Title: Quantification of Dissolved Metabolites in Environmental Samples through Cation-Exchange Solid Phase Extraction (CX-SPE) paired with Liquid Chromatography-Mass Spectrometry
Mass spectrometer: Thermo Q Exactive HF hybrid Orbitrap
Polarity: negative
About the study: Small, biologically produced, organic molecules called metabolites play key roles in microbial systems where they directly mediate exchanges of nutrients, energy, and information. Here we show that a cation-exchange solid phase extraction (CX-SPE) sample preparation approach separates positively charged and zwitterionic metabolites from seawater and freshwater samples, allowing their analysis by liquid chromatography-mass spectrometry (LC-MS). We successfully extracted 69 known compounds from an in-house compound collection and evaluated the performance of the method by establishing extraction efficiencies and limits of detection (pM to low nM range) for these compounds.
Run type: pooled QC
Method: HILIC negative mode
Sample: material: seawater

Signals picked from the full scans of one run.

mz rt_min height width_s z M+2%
94.997 3.92 4.6e4 9 - -
101.035 3.92 4.1e4 13 - -
172.142 3.92 3.6e4 7 - -
141.001 3.94 1.0e5 68 - -
147.031 3.94 6.6e4 24 - -
170.082 3.94 5.2e4 60 - -
257.116 3.94 4.7e4 19 - -
158.055 3.94 4.6e4 6 - -
129.045 3.94 4.0e4 7 - -
204.976 3.95 5.2e4 12 - -
313.932 3.95 3.6e4 7 - -
122.054 3.97 4.5e4 7 - -
171.972 3.98 7.5e4 15 - -
153.030 3.98 4.3e4 33 - -
212.877 4.00 4.2e4 8 - -
97.065 4.00 3.8e4 12 - -
171.831 4.02 5.4e4 52 - -
170.980 4.02 3.7e4 9 - -
436.166 4.03 4.5e4 8 - -
66.009 4.05 3.3e5 10 - -
123.067 4.05 3.2e5 6 - -
162.067 4.05 3.0e5 7 - -
111.019 4.05 2.9e5 16 - -
107.024 4.05 2.9e5 9 - -
144.056 4.05 2.8e5 8 - -
138.067 4.05 2.7e5 7 - -
135.067 4.05 2.7e5 8 - -
149.046 4.05 2.6e5 7 - -
173.083 4.05 2.5e5 8 - -
177.078 4.05 2.5e5 10 - -
93.008 4.05 2.5e5 7 - -
108.019 4.05 2.1e5 9 - -
161.083 4.05 1.9e5 7 - -
116.025 4.05 1.9e5 10 - -
89.014 4.05 1.7e5 10 - -
160.062 4.05 1.4e5 8 - -
202.073 4.05 1.4e5 7 - -
79.029 4.05 1.2e5 8 - -
113.035 4.05 1.1e5 32 - -
61.998 4.05 6.7e4 8 - -
140.046 4.05 6.3e4 19 - -
170.046 4.05 6.1e4 36 - -
95.951 4.05 4.2e4 10 - -
227.455 4.05 4.1e4 11 - -
79.956 4.06 2.4e5 9 - -
61.027 4.08 4.6e4 10 - -
96.045 4.08 4.2e4 7 - -
326.116 4.08 3.7e4 9 - -
122.035 4.09 3.4e5 7 - -
90.009 4.09 3.0e5 8 - -
96.056 4.09 2.6e5 10 - -
162.078 4.09 2.5e5 7 - -
121.040 4.09 1.9e5 8 - -
379.139 4.09 4.4e4 33 - -
180.078 4.09 3.8e4 7 - -
101.023 4.11 3.4e5 20 - -
265.158 4.11 5.1e4 13 - -
182.009 4.14 4.2e4 22 - -
194.076 4.16 1.7e5 44 - -
183.008 4.16 1.2e5 15 - -
210.932 4.16 1.0e5 80 - -
61.036 4.16 6.2e4 44 - -
164.002 4.17 3.1e5 20 - -
141.001 4.17 8.4e4 94 - -
94.962 4.17 4.3e4 28 - -
82.953 4.19 3.2e5 10 - -
195.082 4.19 7.2e4 40 - -
162.023 4.19 5.5e4 21 - -
79.956 4.20 2.3e5 7 - -
173.986 4.20 1.4e5 9 - -
84.950 4.20 1.3e5 9 - -
113.023 4.20 5.2e4 27 - -
172.142 4.22 4.2e4 15 - -
212.878 4.24 3.8e4 58 - -
93.008 4.25 1.6e5 8 - -
174.078 4.25 1.5e5 7 - -
108.021 4.25 6.6e4 26 - -
269.104 4.25 4.8e4 29 - -
156.996 4.25 4.4e4 8 - -
119.048 4.25 3.8e4 11 - -
159.067 4.27 3.2e5 8 - -
90.009 4.27 2.5e5 6 - -
209.999 4.27 2.3e5 42 - -
144.056 4.27 2.3e5 12 - -
175.062 4.27 2.3e5 12 - -
198.079 4.27 2.1e5 8 - -
189.078 4.27 1.9e5 8 - -
116.025 4.27 1.6e5 7 - -
190.073 4.27 1.4e5 8 - -
89.013 4.27 1.4e5 7 - -
160.051 4.27 1.3e5 8 - -
202.074 4.27 1.2e5 9 - -
210.079 4.27 1.2e5 8 - -
135.056 4.27 1.0e5 8 - -
133.040 4.27 9.9e4 8 - -
115.029 4.27 8.3e4 5 - -
239.106 4.27 7.7e4 8 - -
142.040 4.27 7.3e4 11 - -
241.085 4.27 5.6e4 9 - -
228.089 4.28 8.5e4 12 - -
